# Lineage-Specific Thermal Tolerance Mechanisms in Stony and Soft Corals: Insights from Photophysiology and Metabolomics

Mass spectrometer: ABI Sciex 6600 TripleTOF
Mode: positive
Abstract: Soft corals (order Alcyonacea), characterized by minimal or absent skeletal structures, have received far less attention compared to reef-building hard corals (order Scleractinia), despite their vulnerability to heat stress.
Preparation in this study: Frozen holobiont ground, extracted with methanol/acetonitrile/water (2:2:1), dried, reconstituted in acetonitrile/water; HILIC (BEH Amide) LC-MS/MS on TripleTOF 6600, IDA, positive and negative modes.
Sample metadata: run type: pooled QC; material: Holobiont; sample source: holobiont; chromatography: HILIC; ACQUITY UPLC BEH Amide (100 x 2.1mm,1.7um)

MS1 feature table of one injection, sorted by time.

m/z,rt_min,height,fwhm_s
790.889,6.18,5.1e6,4
687.796,6.18,4.8e6,3
932.703,6.18,4.8e6,7
923.685,6.18,4.6e6,7
666.791,6.18,4.5e6,4
808.939,6.18,4.5e6,4
719.773,6.18,4.4e6,4
752.758,6.18,4.1e6,4
597.011,6.18,4.0e6,3
593.810,6.18,3.9e6,5
728.796,6.18,3.8e6,3
814.850,6.18,3.6e6,4
720.776,6.18,3.5e6,7
660.965,6.18,3.4e6,4
707.792,6.18,3.3e6,3
880.822,6.18,3.3e6,4
928.746,6.18,3.2e6,4
390.994,6.18,3.1e6,4
766.929,6.18,3.0e6,4
254.983,6.18,3.0e6,5
784.978,6.18,3.0e6,3
805.741,6.18,2.9e6,3
553.312,6.18,2.7e6,4
862.773,6.18,2.7e6,5
858.722,6.18,2.7e6,5
899.727,6.18,2.6e6,5
466.843,6.18,2.4e6,4
541.819,6.18,2.4e6,5
952.706,6.18,2.4e6,4
890.942,6.18,2.3e6,3
793.764,6.18,2.3e6,7
622.833,6.18,2.1e6,3
769.798,6.18,2.1e6,3
818.223,6.18,2.1e6,6
1102.629,6.18,2.1e6,8
904.784,6.18,2.1e6,4
1058.671,6.18,2.0e6,5
914.902,6.18,1.8e6,3
849.223,6.18,1.8e6,5
964.689,6.18,1.8e6,5
760.775,6.18,1.7e6,4
906.764,6.18,1.6e6,3
921.712,6.18,1.6e6,8
896.854,6.18,1.6e6,3
679.014,6.18,1.5e6,3
938.865,6.18,1.4e6,3
825.741,6.18,1.4e6,3
860.212,6.18,1.4e6,4
278.944,6.18,1.4e6,6
742.968,6.18,1.4e6,3
827.241,6.18,1.4e6,5
148.993,6.18,1.2e6,7
1025.695,6.18,1.2e6,5
595.304,6.18,1.2e6,3
962.825,6.18,1.1e6,3
241.975,6.18,1.1e6,5
983.711,6.18,1.1e6,7
868.731,6.18,1.1e6,6
716.817,6.20,1.1e7,5
817.720,6.20,1.1e7,5
731.753,6.20,1.0e7,6
837.723,6.20,9.0e6,6
684.926,6.20,8.1e6,4
806.729,6.20,5.1e6,5
499.828,6.20,4.9e6,5
147.115,6.20,4.4e6,6
606.295,6.20,3.4e6,5
472.997,6.20,3.2e6,4
965.676,6.20,3.1e6,7
659.277,6.20,3.0e6,6
824.759,6.20,2.5e6,5
168.099,6.20,2.3e6,3
994.703,6.20,2.2e6,5
804.731,6.20,2.1e6,7
900.714,6.20,1.9e6,4
911.704,6.20,1.9e6,5
992.699,6.20,1.9e6,4
871.205,6.20,1.9e6,4
109.026,6.20,1.8e6,3
581.830,6.20,1.8e6,3
1007.669,6.20,1.7e6,7
872.893,6.20,1.6e6,3
614.812,6.20,1.6e6,7
1037.668,6.20,1.5e6,5
953.697,6.20,1.5e6,6
1005.693,6.20,1.5e6,6
834.762,6.20,1.3e6,3
984.685,6.20,1.2e6,4
807.231,6.20,1.1e6,6
847.735,6.20,1.1e6,4
1036.691,6.20,1.1e6,6
1047.685,6.20,1.0e6,7
822.741,6.21,7.6e6,7
129.957,6.21,5.6e6,8
943.688,6.21,5.5e6,7
753.747,6.21,5.2e6,7
77.969,6.21,4.8e6,6
1029.650,6.21,4.0e6,7
700.767,6.21,3.8e6,7
1049.647,6.21,3.2e6,7
1018.659,6.21,3.1e6,7
866.729,6.21,3.1e6,7
765.742,6.21,3.1e6,7
128.948,6.21,3.0e6,7
626.290,6.21,2.2e6,6
773.758,6.21,2.2e6,6
838.224,6.21,2.2e6,5
611.856,6.21,2.1e6,6
210.957,6.21,2.0e6,7
712.760,6.21,1.9e6,5
908.744,6.21,1.6e6,5
785.242,6.21,1.4e6,7
751.775,6.21,1.4e6,7
985.684,6.21,1.3e6,6
679.774,6.21,1.2e6,7
530.829,6.21,1.2e6,7
754.248,6.21,1.2e6,6
382.879,6.21,1.1e6,7
647.783,6.21,1.1e6,7
314.903,6.22,4.5e6,8
276.914,6.22,2.0e6,7
420.867,6.22,1.8e6,8
977.670,6.22,1.7e6,7
709.783,6.22,1.6e6,6
1155.612,6.22,1.4e6,8
354.895,6.22,1.3e6,8
400.903,6.22,1.1e6,7
1030.152,6.22,1.1e6,7
144.928,6.23,1.0e6,10
318.900,6.23,1.0e6,8
352.968,6.24,1.0e6,15
347.145,6.26,1.2e7,3
176.128,6.26,9.3e6,5
274.126,6.26,3.3e6,3
215.052,6.26,2.5e6,3
104.107,6.27,1.0e7,5
180.073,6.28,3.2e6,5
97.076,6.28,2.5e6,6
245.150,6.28,1.1e6,9
232.168,6.29,7.6e6,5
99.044,6.29,5.7e6,5
83.060,6.29,5.4e6,6
80.050,6.29,1.6e6,7
71.013,6.29,1.3e6,3
89.024,6.29,1.2e6,4
238.129,6.31,1.2e7,6
114.091,6.31,5.3e6,41
220.118,6.32,7.1e6,5
162.113,6.33,1.4e7,23
188.128,6.33,6.6e6,9
200.128,6.33,1.1e6,5
104.107,6.34,1.4e7,9
158.118,6.34,2.8e6,45
101.060,6.35,5.7e6,4
280.092,6.35,4.6e6,5
171.076,6.35,3.3e6,41
217.154,6.35,1.1e6,4
239.131,6.35,1.1e6,7
131.034,6.36,1.0e7,3
126.078,6.36,7.7e6,9
163.079,6.36,6.4e6,9
174.113,6.36,3.3e6,52
286.151,6.36,2.2e6,4
359.963,6.36,1.3e6,5
147.077,6.36,1.2e6,17
148.061,6.37,8.1e6,5
261.108,6.37,5.3e6,5
130.050,6.37,4.7e6,6
303.119,6.37,4.2e6,3
214.006,6.37,3.2e6,5
239.026,6.37,2.8e6,11
236.149,6.37,2.4e6,15
296.009,6.37,1.6e6,5
243.098,6.37,1.4e6,5
214.143,6.37,1.3e6,5
253.999,6.37,1.2e6,5
102.055,6.37,1.2e6,7
319.970,6.37,9.9e5,5
204.134,6.38,6.1e6,29
84.045,6.38,3.6e6,6
124.087,6.38,3.0e6,11
329.058,6.38,1.7e6,21
303.155,6.38,1.0e6,24
347.145,6.39,1.3e7,3
112.062,6.39,4.5e6,8
175.071,6.39,4.2e6,4
190.108,6.39,2.9e6,9
190.144,6.39,1.8e6,31
289.139,6.39,1.0e6,15
100.051,6.40,4.1e6,8
282.118,6.40,2.7e6,3
248.095,6.40,1.9e6,5
262.129,6.42,7.9e6,3
192.135,6.42,3.2e6,36
270.156,6.42,2.9e6,5
187.072,6.42,2.3e6,5
365.106,6.42,2.3e6,4
193.120,6.42,1.9e6,33
192.138,6.42,1.2e6,25
223.108,6.42,9.8e5,5
276.144,6.43,1.2e7,3
118.086,6.43,6.4e6,9
184.058,6.43,6.0e6,11
192.132,6.44,3.1e6,32
84.056,6.45,3.4e6,14
352.160,6.45,1.0e6,3
118.086,6.46,6.8e6,23
205.121,6.46,1.3e6,3
112.062,6.47,4.8e6,6
174.124,6.47,3.9e6,45
148.097,6.47,2.7e6,50
203.053,6.47,1.5e6,6
423.138,6.47,1.2e6,12
198.053,6.47,1.1e6,28
110.071,6.48,4.8e6,17
100.051,6.49,4.8e6,5
516.975,6.49,1.1e6,29
311.116,6.50,2.5e6,21
201.087,6.52,6.3e6,5
144.102,6.52,3.7e6,66
384.177,6.52,1.2e6,5
219.109,6.52,1.1e6,7
104.107,6.53,8.4e6,39
347.145,6.54,4.6e6,4
126.078,6.55,9.4e6,17
110.071,6.55,4.6e6,7
87.055,6.55,2.9e6,20
177.066,6.55,1.2e6,72
160.105,6.55,1.1e6,20
99.055,6.56,5.8e6,29
122.071,6.57,5.9e6,19
189.114,6.57,1.0e6,106
261.145,6.58,7.4e6,3
322.150,6.58,4.7e6,4
329.007,6.59,3.2e6,27
273.145,6.60,4.0e6,3
411.010,6.60,1.2e6,23
268.139,6.61,2.1e6,7
250.128,6.61,1.2e6,6
218.139,6.63,2.1e6,4
247.129,6.63,1.8e6,5
158.093,6.64,4.7e6,10
160.088,6.64,1.9e6,112
204.123,6.65,9.6e6,3
201.123,6.67,1.3e6,4
483.061,6.69,1.3e6,5
247.004,6.70,2.8e6,34
665.267,6.71,4.2e6,3
679.283,6.71,3.0e6,3
540.219,6.71,2.8e6,6
554.235,6.71,1.4e6,7
549.219,6.71,1.4e6,3
415.172,6.71,1.2e6,6
91.050,6.74,1.7e6,24
126.078,6.76,9.6e6,11
164.921,6.77,3.5e6,5
128.071,6.78,1.7e6,39
142.939,6.79,4.8e6,4
382.838,6.79,3.1e6,3
82.065,6.79,2.7e6,45
404.820,6.79,2.4e6,4
480.793,6.79,1.9e6,3
502.772,6.79,1.8e6,3
376.820,6.79,1.3e6,3
518.752,6.79,1.3e6,3
401.869,6.79,1.2e6,3
378.853,6.79,1.0e6,3
202.997,6.80,2.4e6,4
426.802,6.80,2.2e6,4
218.975,6.80,1.2e6,4
297.898,6.80,1.2e6,3
284.870,6.81,1.2e7,7
241.129,6.81,1.0e6,5
546.753,6.83,4.0e6,6
303.902,6.83,3.8e6,5
808.627,6.83,1.7e6,5
540.734,6.83,1.3e6,6
830.607,6.83,1.1e6,5
278.862,6.83,1.0e6,6
524.771,6.84,3.8e6,5
502.788,6.84,2.7e6,3
764.664,6.84,2.4e6,3
786.647,6.84,2.1e6,5
497.832,6.84,1.9e6,3
259.937,6.84,1.5e6,3
344.929,6.84,1.3e6,5
319.880,6.84,1.3e6,6
759.711,6.84,1.3e6,3
1026.543,6.84,1.0e6,3
347.145,6.85,1.0e6,7
209.048,6.86,9.2e6,8
236.113,6.86,4.7e6,8
568.734,6.86,1.2e6,7
453.122,6.86,1.1e6,3
325.884,6.87,1.8e6,10
388.843,6.88,9.9e5,11
112.062,6.89,5.4e6,27
306.852,6.89,3.2e6,12
491.224,6.90,2.9e6,4
328.834,6.90,1.3e6,9
295.129,6.91,5.4e6,3
264.090,6.93,2.6e6,3
126.078,6.95,9.8e6,4
665.267,6.96,3.3e6,4
679.283,6.96,2.2e6,4
126.078,7.01,9.7e6,9
174.103,7.01,1.0e6,130
165.058,7.03,2.3e6,98
455.116,7.03,1.2e6,3
123.055,7.05,1.7e6,103
136.087,7.05,1.7e6,128
128.954,7.08,2.2e6,63
182.079,7.10,5.0e6,13
329.007,7.12,2.2e6,78
344.984,7.19,1.2e6,76
665.267,7.22,4.4e6,3
679.282,7.22,2.6e6,3
383.145,7.24,1.1e6,42
126.078,7.26,9.8e6,12
414.198,7.30,1.5e6,5
679.283,7.37,1.5e6,3
112.062,7.40,5.1e6,9
247.096,7.54,1.3e6,4
112.062,7.55,5.5e6,7
112.062,7.59,5.2e6,3
112.062,7.74,5.3e6,9
174.078,7.74,1.4e6,121
126.078,7.75,1.0e7,16
262.982,7.75,1.8e6,98
200.093,7.75,1.5e6,112
159.067,7.75,1.4e6,123
188.093,7.75,1.4e6,118
177.088,7.75,1.1e6,15
199.098,7.75,1.1e6,115
247.004,7.76,2.5e6,106
173.082,7.76,1.9e6,117
123.067,7.76,1.4e6,130
187.098,7.76,1.2e6,134
126.078,7.79,9.3e6,7
126.078,7.93,9.4e6,6
112.062,7.96,5.5e6,6
404.993,7.96,1.2e6,92
183.062,8.04,1.2e6,180
146.081,8.06,1.1e7,28
112.062,8.06,5.0e6,3
322.990,8.07,1.4e6,109
158.165,8.07,9.9e5,174
165.051,8.09,8.8e6,208
181.028,8.11,2.7e6,210
98.975,8.12,1.5e6,180
140.002,8.16,6.9e6,179
118.086,8.16,6.9e6,110
146.165,8.16,1.1e6,172
126.078,8.21,8.9e6,3
194.118,8.24,1.3e6,214
146.081,8.30,1.0e7,49
116.046,8.34,1.8e6,128
442.748,8.34,1.3e6,5
126.078,8.36,9.2e6,11
112.062,8.36,4.8e6,9
112.062,8.44,4.6e6,5
126.078,8.46,8.9e6,4
184.058,8.49,9.8e5,24
126.078,8.52,9.0e6,6
112.062,8.52,4.6e6,6
203.150,8.58,2.0e6,30
170.092,8.58,1.8e6,111
124.024,8.62,4.0e6,179
112.062,8.64,4.5e6,5
371.265,8.64,1.7e6,6
221.655,8.68,1.0e6,5
126.078,8.72,9.0e6,10
189.160,8.72,5.1e6,9
112.062,8.72,4.5e6,4
126.078,8.77,8.9e6,5
158.012,8.81,1.3e6,178
142.035,8.82,4.9e6,178
373.245,8.89,1.9e6,7
126.078,8.93,9.1e6,7
112.062,8.93,4.6e6,18
126.078,8.99,9.0e6,6
101.035,9.02,1.7e6,208
126.078,9.07,9.6e6,6
321.913,9.07,2.6e6,69
146.980,9.13,1.0e6,73
112.062,9.16,4.7e6,5
144.982,9.17,2.2e6,79
126.078,9.18,9.2e6,5
122.081,9.19,1.2e6,177
126.078,9.33,9.0e6,4
117.055,9.33,2.2e6,9
277.110,9.34,6.7e6,9
99.044,9.34,4.1e6,9
179.074,9.36,5.7e6,9
171.066,9.36,2.6e6,11
126.078,9.41,9.2e6,7
126.077,9.58,9.7e6,4
126.078,9.62,9.9e6,5
118.086,9.62,6.2e6,71
112.062,9.66,4.8e6,31
